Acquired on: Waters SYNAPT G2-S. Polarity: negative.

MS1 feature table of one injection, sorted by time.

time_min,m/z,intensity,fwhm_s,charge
8.72,289.121,1.1e3,22,-
8.72,439.245,1.1e3,11,-
8.72,565.332,8.0e2,44,-
8.72,289.618,7.3e2,13,-
8.72,1026.465,6.1e2,17,-
8.72,767.396,4.9e2,10,-
8.72,118.927,4.9e2,18,-
8.74,499.305,3.4e3,4,-
8.74,747.563,1.9e3,45,-
8.74,449.326,1.8e3,11,-
8.74,902.505,8.9e2,15,-
8.74,882.517,8.4e2,29,-
8.74,576.202,7.2e2,20,-
8.74,775.536,7.0e2,6,-
8.74,637.257,5.7e2,10,-
8.74,866.462,5.5e2,21,-
8.74,641.197,5.3e2,8,-
8.75,117.929,1.4e3,74,-
8.75,481.146,1.0e3,10,-
8.75,319.194,9.0e2,22,-
8.75,743.606,6.2e2,14,-
8.75,657.323,6.0e2,17,-
8.75,891.479,5.6e2,8,-
8.75,829.398,5.3e2,6,-
8.75,834.609,4.9e2,19,-
8.75,610.276,4.8e2,6,-
8.75,800.531,4.7e2,6,-
8.77,1036.758,1.1e3,24,-
8.77,335.142,8.8e2,17,-
8.77,1186.720,8.5e2,8,-
8.77,413.158,7.1e2,12,-
8.77,549.132,5.9e2,6,-
8.77,813.402,4.7e2,10,-
8.77,248.581,4.4e2,8,-
8.79,377.108,3.3e3,12,-
8.79,725.350,3.2e3,13,1
8.79,598.187,1.2e3,10,-
8.79,79.957,1.0e3,40,-
8.79,407.145,1.0e3,7,-
8.79,674.292,9.3e2,17,-
8.79,796.514,9.2e2,55,-
8.79,1060.753,7.9e2,8,-
8.79,741.346,7.8e2,15,-
8.79,880.600,7.4e2,21,-
8.79,1013.505,6.7e2,7,-
8.79,1087.776,6.4e2,16,-
8.79,685.319,6.2e2,23,-
8.82,800.448,2.8e3,9,1
8.82,645.303,2.3e3,6,1
8.82,778.465,1.6e3,16,1
8.82,525.244,1.1e3,10,-
8.82,1058.744,8.8e2,8,-
8.82,301.217,7.1e2,17,-
8.82,798.432,6.5e2,17,-
8.82,798.528,5.9e2,5,-
8.82,901.502,5.7e2,12,-
8.83,1062.772,1.3e3,20,1
8.83,1185.716,1.3e3,20,-
8.83,305.124,1.2e3,29,-
8.83,820.507,1.1e3,10,-
8.83,875.486,5.4e2,17,-
8.83,794.376,4.6e2,11,-
8.83,1082.738,4.3e2,6,-
8.85,434.236,4.2e3,4,-
8.85,588.329,2.1e3,46,-
8.85,636.254,1.3e3,37,-
8.85,362.161,1.3e3,16,-
8.85,517.255,1.1e3,16,-
8.85,820.512,8.8e2,18,-
8.85,1086.771,8.6e2,25,-
8.85,628.232,4.9e2,16,-
8.87,528.272,4.2e3,5,1
8.87,655.308,1.4e3,20,1
8.87,776.598,9.0e2,39,-
8.87,378.111,8.8e2,11,-
8.87,673.317,8.8e2,22,-
8.87,774.524,8.5e2,11,-
8.87,855.655,8.2e2,39,-
8.87,499.243,8.2e2,18,-
8.87,878.512,8.2e2,23,-
8.87,554.286,8.0e2,22,-
8.87,802.462,7.9e2,15,-
8.87,612.328,6.2e2,35,-
8.87,567.348,5.8e2,7,-
8.87,667.305,5.6e2,13,-
8.88,542.287,3.7e3,12,1
8.88,623.260,2.0e3,7,-
8.88,248.080,1.5e3,81,-
8.88,475.259,1.4e3,10,-
8.88,670.327,1.2e3,14,-
8.88,552.307,1.1e3,24,-
8.88,593.268,7.9e2,24,-
8.88,1037.760,6.7e2,10,-
8.88,518.286,6.5e2,12,-
8.88,626.215,6.4e2,29,-
8.88,834.610,6.4e2,12,-
8.88,843.462,5.5e2,9,-
8.90,315.196,2.6e3,6,-
8.90,335.222,1.5e3,4,-
8.90,824.447,1.1e3,11,-
